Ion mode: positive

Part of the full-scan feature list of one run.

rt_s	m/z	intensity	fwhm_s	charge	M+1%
940	660.629	6.1e1	11	-	-
940	546.489	5.8e1	16	-	-
940	498.483	5.1e1	4	-	-
940	226.948	4.4e1	15	-	-
940	470.457	3.4e1	6	-	-
940	570.492	3.3e1	4	-	-
940	142.985	2.6e1	7	-	-
940	499.495	2.2e1	14	-	-
940	598.497	2.0e1	4	-	-
940	599.527	2.0e1	4	-	-
940	742.698	1.7e1	5	-	-
941	610.612	7.3e1	12	-	-
941	672.620	4.2e1	8	-	-
941	659.629	2.8e1	4	-	-
941	519.457	1.7e1	3	-	-
941	634.617	6.9e1	6	-	-
941	567.557	5.2e1	5	-	-
941	617.565	4.1e1	3	-	-
941	542.547	3.8e1	10	-	-
941	637.630	2.9e1	4	-	-
941	714.675	2.6e1	6	-	-
941	617.435	2.4e1	5	-	-
942	593.568	7.2e1	35	-	-
942	384.340	7.2e1	11	-	-
942	664.650	5.6e1	11	-	-
942	591.552	4.8e1	16	-	-
942	544.465	3.7e1	4	-	-
942	633.599	3.3e1	5	-	-
942	740.681	2.5e1	4	-	-
942	500.517	2.4e1	4	-	-
942	458.455	1.6e1	5	-	-
942	510.491	8.1e1	50	-	-
942	512.509	6.6e1	36	-	-
942	508.480	6.0e1	4	-	-
942	619.574	4.7e1	7	-	-
942	684.641	3.2e1	4	-	-
942	705.691	2.3e1	4	-	-
942	138.975	2.0e1	5	-	-
943	577.544	5.9e1	10	-	-
943	595.587	5.2e1	7	-	-
943	665.662	3.4e1	3	-	-
943	670.612	3.0e1	10	-	-
943	115.962	2.7e1	5	-	-
943	530.463	2.6e1	4	-	-
943	165.983	2.2e1	5	-	-
943	726.678	1.9e1	3	-	-
943	482.463	4.2e1	12	-	-
943	265.957	1.8e1	4	-	-
944	498.490	5.3e1	4	-	-
944	521.485	3.1e1	7	-	-
944	601.538	2.9e1	4	-	-
944	470.469	2.8e1	4	-	-
944	511.484	2.8e1	5	-	-
944	609.608	6.5e1	8	-	-
944	567.550	5.9e1	6	-	-
944	623.611	5.4e1	7	-	-
944	563.530	5.1e1	14	-	-
944	686.651	4.7e1	5	1	61
944	143.066	3.0e1	30	-	-
944	468.451	2.9e1	5	-	-
944	454.420	2.4e1	5	-	-
944	493.438	2.1e1	6	-	-
944	575.390	1.5e1	7	-	-
945	602.551	7.5e1	12	-	-
945	532.474	4.9e1	20	-	-
945	541.541	4.2e1	11	-	-
945	692.691	4.1e1	4	-	-
945	549.518	4.1e1	10	-	-
945	597.590	3.4e1	6	-	-
945	698.638	3.1e1	5	-	-
945	507.458	2.4e1	4	-	-
945	483.465	2.0e1	10	-	-
945	526.517	6.6e1	4	-	-
945	520.476	6.4e1	13	-	-
945	553.538	5.8e1	8	-	-
945	484.477	4.1e1	12	-	-
945	583.592	3.3e1	8	-	-
945	519.450	2.0e1	4	-	-
946	648.621	7.2e1	4	-	-
946	638.652	5.2e1	3	-	-
946	639.648	3.8e1	4	-	-
946	573.377	1.7e1	4	-	-
946	607.586	5.8e1	9	-	-
946	611.613	3.9e1	6	-	-
946	507.252	3.5e1	4	-	-
946	341.262	1.8e1	8	-	-
947	629.577	3.4e1	9	-	-
947	466.443	2.0e1	4	-	-
947	742.718	1.7e1	5	-	-
947	733.715	1.5e1	5	-	-
947	529.246	1.5e1	4	-	-
947	744.706	1.4e1	5	-	-
947	565.536	6.1e1	14	-	-
947	678.675	5.9e1	6	-	-
947	558.486	4.0e1	10	-	-
947	661.629	3.6e1	3	-	-
947	587.531	3.1e1	9	-	-
947	708.701	2.9e1	4	-	-
947	141.951	2.2e1	4	-	-
947	659.631	2.0e1	4	-	-
947	102.085	1.6e1	5	-	-
948	674.651	4.8e1	5	-	-
948	586.530	4.6e1	6	-	-
948	623.622	4.4e1	5	-	-
948	265.963	2.0e1	4	-	-
948	619.592	4.9e1	7	-	-
948	575.516	4.3e1	23	-	-
948	706.708	3.0e1	6	-	-
948	436.375	1.7e1	4	-	-
948	464.430	1.5e1	4	-	-
949	496.477	7.2e1	16	-	-
949	523.495	4.9e1	13	-	-
949	633.603	4.4e1	6	-	-
949	677.654	4.3e1	8	-	-
949	395.211	4.1e1	4	-	-
949	485.341	3.7e1	6	-	-
949	528.534	3.7e1	5	-	-
949	527.524	3.4e1	7	-	-
949	643.581	3.1e1	6	-	-
949	397.209	2.2e1	5	-	-
949	705.712	2.0e1	6	-	-
949	506.465	4.9e1	19	-	-
949	692.677	4.6e1	5	-	-
949	570.577	3.8e1	5	-	-
949	514.523	3.1e1	10	-	-
949	718.691	3.0e1	7	-	-
949	533.482	2.7e1	7	-	-
949	730.697	2.7e1	5	-	-
949	430.907	2.0e1	9	-	-
950	616.570	7.5e1	6	-	-
950	579.550	7.1e1	4	-	-
950	567.560	5.9e1	10	-	-
950	605.570	5.8e1	16	-	-
950	561.505	3.5e1	10	-	-
950	688.668	5.1e1	9	-	-
950	541.547	4.1e1	10	-	-
950	561.495	4.1e1	6	-	-
950	615.548	3.6e1	11	-	-
950	665.675	2.8e1	4	-	-
950	543.557	1.6e1	7	-	-
951	546.493	6.7e1	10	-	-
951	141.977	6.0e1	9	-	-
951	707.703	2.1e1	4	-	-
951	548.500	7.8e1	3	-	-
951	607.583	6.4e1	18	-	-
951	508.477	5.7e1	3	-	-
951	539.527	5.2e1	9	-	-
951	569.572	5.1e1	13	-	-
952	648.633	7.6e1	8	1	58
952	676.649	6.1e1	5	-	-
952	551.517	5.6e1	10	-	-
952	603.546	4.5e1	8	-	-
952	702.665	4.3e1	5	-	-
952	692.691	4.1e1	6	-	-
952	146.977	3.5e1	8	-	-
952	524.500	8.4e1	6	-	-
952	636.627	8.1e1	13	-	-
952	600.535	5.7e1	13	-	-
952	586.520	5.0e1	7	-	-
952	532.469	4.2e1	3	-	-
952	677.664	3.9e1	11	-	-
952	684.635	2.7e1	4	-	-
952	728.680	2.3e1	8	-	-
953	560.510	6.5e1	3	-	-
953	642.594	5.0e1	5	-	-
953	675.652	4.0e1	7	-	-
953	617.569	3.9e1	7	-	-
953	625.630	3.7e1	6	-	-
953	507.251	2.6e1	5	-	-
953	610.607	7.5e1	5	-	-
953	650.639	7.5e1	16	-	-
953	660.625	6.7e1	3	-	-
953	520.479	6.2e1	8	-	-
953	542.547	4.3e1	3	-	-
953	702.676	3.9e1	7	-	-
953	528.534	3.6e1	9	-	-
953	730.686	2.7e1	4	-	-
954	596.599	7.5e1	12	-	-
954	630.582	6.8e1	22	-	-
954	664.658	6.2e1	12	-	-
954	688.650	4.6e1	6	-	-
954	407.324	4.6e1	4	-	-
954	637.626	4.5e1	12	-	-
954	549.516	4.4e1	6	-	-
954	704.685	3.9e1	7	-	-
954	441.311	3.5e1	4	-	-
954	518.459	3.4e1	17	-	-
954	528.544	3.1e1	5	-	-
954	653.675	2.8e1	6	-	-
954	500.503	2.4e1	4	-	-
955	338.341	6.2e1	3	-	-
955	511.497	3.4e1	4	-	-
955	573.507	2.6e1	11	-	-
955	521.468	2.1e1	3	-	-
955	607.591	7.0e1	5	-	-
955	652.649	6.1e1	8	-	-
955	520.471	5.9e1	4	-	-
955	679.686	2.8e1	4	-	-
955	655.546	1.7e1	5	-	-
955	490.418	1.7e1	4	-	-
